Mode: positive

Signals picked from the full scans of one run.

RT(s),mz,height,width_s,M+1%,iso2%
42,146.168,2.1e2,5,-,-
43,110.005,7.4e2,3,-,-
43,223.993,3.1e2,4,-,-
43,111.014,2.6e2,4,-,-
43,200.977,2.6e2,4,-,-
43,112.010,2.4e2,4,-,-
43,198.945,2.1e2,4,-,-
43,182.968,1.9e2,4,-,-
43,125.990,1.7e2,4,-,-
43,128.024,1.6e2,4,-,-
44,114.104,3.3e2,3,-,-
45,131.131,3.5e2,6,9,-
46,320.869,6.2e2,2,-,-
46,336.847,2.5e2,3,-,-
47,542.728,1.9e3,3,10,57
47,458.768,1.4e3,3,-,-
47,460.768,7.6e2,3,-,-
47,794.605,3.9e2,3,-,-
47,626.690,3.9e2,2,-,-
47,710.648,3.9e2,2,-,-
47,878.570,3.5e2,3,-,-
47,546.727,3.0e2,3,-,-
47,1048.485,2.9e2,3,-,-
47,374.811,2.5e2,2,-,-
47,1222.367,2.3e2,2,-,-
47,628.689,2.3e2,2,-,-
47,1008.480,1.7e2,4,-,-
47,290.849,3.3e3,3,-,-
47,206.883,1.8e3,2,-,-
47,292.851,1.2e3,3,-,-
47,632.650,7.7e2,3,-,-
47,208.890,7.4e2,3,-,-
47,884.527,4.2e2,2,-,-
47,464.730,4.2e2,3,-,-
47,968.491,3.4e2,2,38,-
47,1052.452,3.4e2,3,-,-
47,124.927,2.6e2,3,-,-
47,466.729,2.0e2,3,-,-
47,1140.404,1.9e2,3,-,-
47,804.566,1.8e2,3,-,-
47,462.770,1.8e2,3,-,-
47,888.525,1.7e2,2,-,-
48,122.925,1.1e3,3,-,-
48,251.035,5.9e2,3,-,-
48,548.692,5.4e2,2,-,-
48,638.617,3.4e2,2,-,-
48,550.691,2.8e2,3,-,-
48,382.770,2.5e2,2,-,-
48,418.956,2.6e2,2,-,-
49,208.976,1.1e3,2,-,-
49,253.034,2.1e2,2,-,-
49,210.977,1.8e2,3,-,-
49,222.991,1.1e3,2,-,-
49,213.078,7.0e2,2,-,-
50,185.036,1.4e3,2,-,-
50,296.070,4.5e2,2,-,-
50,171.022,1.9e2,2,-,-
50,222.034,1.6e2,2,-,-
50,258.113,3.3e2,3,-,-
50,174.900,3.2e2,3,-,-
51,104.103,6.6e2,5,-,-
54,353.089,2.0e2,2,-,-
55,302.030,2.5e2,3,-,-
55,323.078,2.4e2,2,-,-
55,263.020,3.6e2,8,-,-
55,117.077,1.9e2,3,-,-
55,517.006,1.9e2,3,-,-
55,246.065,1.8e2,4,-,-
56,381.072,2.7e3,3,24,17
56,723.194,4.1e2,2,-,-
56,490.177,2.6e2,3,-,-
56,261.042,2.5e2,4,-,-
56,543.128,5.0e2,3,22,-
56,244.096,4.8e2,3,-,-
56,664.112,4.3e2,3,26,-
56,783.210,3.9e2,2,-,-
56,261.039,2.9e2,4,-,-
56,279.052,2.7e2,2,-,-
56,127.043,2.1e2,4,-,-
56,148.066,2.0e2,4,-,-
56,837.130,2.0e2,2,33,-
56,343.128,1.7e2,2,-,-
57,141.021,2.3e2,3,-,-
72,177.043,2.0e2,7,10,-
77,118.088,2.0e2,3,7,-
78,130.089,1.8e2,3,-,-
85,705.077,1.8e2,9,28,29
86,308.083,2.0e3,11,-,-
86,974.198,3.9e2,6,38,30
86,179.052,3.2e2,7,10,6
87,309.098,6.1e2,8,-,-
87,310.093,3.1e2,8,18,-
95,318.044,2.6e2,12,-,-
96,639.114,2.7e2,7,26,20
96,280.089,4.8e2,9,16,9
96,360.045,1.9e2,8,15,-
97,118.033,8.0e2,10,10,9
97,334.007,2.0e2,24,-,-
99,333.000,2.6e2,23,-,-
110,332.135,6.6e2,3,20,-
